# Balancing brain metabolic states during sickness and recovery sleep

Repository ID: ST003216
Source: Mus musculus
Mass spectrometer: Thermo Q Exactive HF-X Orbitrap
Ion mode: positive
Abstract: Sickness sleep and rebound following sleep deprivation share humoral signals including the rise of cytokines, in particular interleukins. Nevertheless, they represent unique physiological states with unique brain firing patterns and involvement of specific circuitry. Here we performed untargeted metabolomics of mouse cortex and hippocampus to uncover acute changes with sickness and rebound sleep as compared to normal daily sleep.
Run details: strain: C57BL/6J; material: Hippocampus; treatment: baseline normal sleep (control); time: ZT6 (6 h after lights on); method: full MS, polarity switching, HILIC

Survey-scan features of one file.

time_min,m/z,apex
0.29,104.071,6.2e6
0.33,114.091,8.3e6
0.55,114.091,7.9e6
0.59,124.087,8.5e6
0.69,128.107,8.2e6
0.73,114.091,9.0e6
0.88,104.071,7.0e6
1.01,124.087,9.2e6
1.01,114.091,8.8e6
1.05,149.023,6.8e6
1.13,114.091,8.6e6
1.13,128.107,7.5e6
1.18,212.095,4.2e7
1.18,114.091,8.0e6
1.24,385.273,6.9e6
1.26,836.543,1.4e7
1.31,272.222,5.9e6
1.35,792.553,1.1e7
1.35,748.527,1.1e7
1.35,768.553,1.0e7
1.35,764.522,9.2e6
1.35,776.559,7.6e6
1.37,529.254,1.3e7
1.37,79.385,6.6e6
1.39,714.468,3.5e8
1.39,473.192,5.7e7
1.39,307.129,2.0e7
1.39,730.463,1.4e7
1.39,79.384,1.1e7
1.39,536.165,9.6e6
1.39,637.305,8.6e6
1.39,585.317,6.6e6
1.39,654.331,6.3e6
1.43,451.318,3.5e7
1.43,399.250,8.4e6
1.45,355.284,6.9e6
1.45,120.089,5.9e6
1.46,782.569,5.7e7
1.46,341.305,4.4e7
1.46,359.315,4.0e7
1.46,376.342,3.6e7
1.46,806.569,3.4e7
1.46,810.600,2.4e7
1.46,808.585,1.8e7
1.46,788.616,1.5e7
1.46,149.023,9.8e6
1.46,758.569,9.7e6
1.46,267.268,7.4e6
1.46,832.584,6.7e6
1.46,325.139,6.1e6
1.48,786.600,1.3e7
1.50,760.584,1.3e8
1.50,732.553,1.4e7
1.50,284.285,1.1e7
1.52,325.321,3.7e7
1.52,734.569,1.7e7
1.52,71.072,1.4e7
1.52,454.291,7.1e6
1.52,301.321,6.1e6
1.54,284.295,1.4e9
1.54,432.238,2.9e8
1.54,567.582,1.1e8
1.54,281.138,3.2e7
1.54,107.085,1.5e7
1.56,415.211,5.9e8
1.56,119.086,1.2e8
1.56,298.274,3.2e7
1.56,135.080,3.1e7
1.56,282.279,2.7e7
1.56,539.551,1.9e7
1.56,91.054,1.3e7
1.58,256.263,1.2e8
1.58,192.115,1.1e7
1.58,71.073,1.1e7
1.58,731.606,7.2e6
1.59,729.590,7.3e6
1.59,268.190,5.9e6
1.61,526.292,9.8e6
1.61,228.196,7.5e6
1.61,284.258,5.8e6
1.63,284.287,9.8e6
1.63,284.255,6.3e6
1.69,432.280,6.8e6
1.71,284.287,7.2e6
1.72,174.149,6.1e7
1.72,302.196,1.8e7
1.72,135.080,1.2e7
1.72,426.357,7.9e6
1.72,388.254,7.4e6
1.72,359.217,6.0e6
1.74,524.371,4.1e7
1.74,400.342,1.1e7
1.74,544.339,9.2e6
1.74,344.228,6.7e6
1.74,172.133,5.9e6
1.76,522.355,5.3e7
1.76,114.091,8.7e6
1.78,496.339,2.1e8
1.78,372.311,1.1e7
1.80,216.196,4.9e7
1.80,128.107,2.0e7
1.80,239.139,9.3e6
1.80,239.149,5.9e6
1.82,192.159,3.5e8
1.82,124.087,2.7e7
1.82,125.071,2.7e7
1.82,114.091,1.1e7
1.82,247.166,9.9e6
1.82,132.102,9.5e6
1.84,181.026,2.7e7
1.84,104.071,2.5e7
1.85,171.113,3.0e7
1.85,190.107,3.0e7
1.87,198.053,1.1e7
1.89,104.071,3.2e7
1.89,194.084,2.1e7
1.89,118.086,1.5e7
1.89,123.055,8.3e6
1.91,212.095,2.0e8
1.93,123.055,5.8e7
1.95,104.071,3.2e7
2.02,123.055,7.0e7
2.14,123.055,7.6e7
2.19,192.159,2.0e7
2.19,149.023,8.0e6
2.27,123.055,1.4e8
2.27,144.982,8.0e6
2.38,198.053,1.2e7
2.47,123.055,1.2e8
2.47,128.107,9.8e6
2.51,202.180,5.5e7
2.51,124.087,7.7e6
2.55,246.206,7.9e6
2.62,192.159,1.4e7
2.62,114.091,1.0e7
2.62,203.183,9.9e6
2.62,246.206,9.1e6
2.64,123.055,1.4e8
2.64,128.107,1.7e7
2.66,124.087,3.1e7
2.68,98.071,1.2e7
2.68,114.091,1.0e7
2.81,124.087,4.0e7
2.90,246.206,1.5e7
2.90,151.098,6.8e6
2.92,98.071,2.3e7
2.92,128.107,2.0e7
2.92,239.139,1.4e7
2.92,112.087,1.3e7
2.92,248.222,1.2e7
2.92,110.071,1.1e7
2.92,114.091,1.0e7
2.92,99.055,8.1e6
2.92,122.071,6.7e6
2.94,124.087,1.1e8
2.94,83.060,2.8e7
2.94,522.355,1.4e7
2.94,524.371,1.1e7
2.94,101.071,7.3e6
2.96,202.180,3.0e9
2.96,123.055,1.9e9
2.96,496.339,7.2e7
2.96,266.151,5.8e7
2.96,125.071,2.9e7
2.96,247.166,1.5e7
2.96,203.178,8.1e6
2.96,323.170,7.7e6
2.96,84.081,6.5e6
2.98,102.091,2.8e7
2.98,153.066,1.5e7
3.01,124.059,1.9e7
3.01,118.086,1.0e7
3.01,128.107,9.8e6
3.11,118.086,6.4e6
3.13,114.091,9.7e6
3.18,220.118,6.0e7
3.22,98.071,6.1e6
3.26,123.055,1.4e7
3.26,104.071,8.8e6
3.29,124.087,1.0e7
3.31,114.091,9.6e6
3.56,114.091,9.0e6
3.56,128.107,8.3e6
3.69,104.071,8.1e6
3.73,124.087,1.1e7
3.76,104.071,8.0e6
3.97,124.087,1.1e7
3.99,149.023,7.5e6
4.04,268.104,3.1e8
4.04,114.091,9.5e6
4.10,136.062,5.8e7
4.10,124.087,1.2e7
4.12,128.107,9.5e6
4.18,114.066,1.6e7
4.20,124.087,9.8e6
4.20,104.071,6.6e6
4.23,128.107,9.5e6
4.25,114.091,9.6e6
4.29,104.071,7.5e6
4.33,114.066,4.9e7
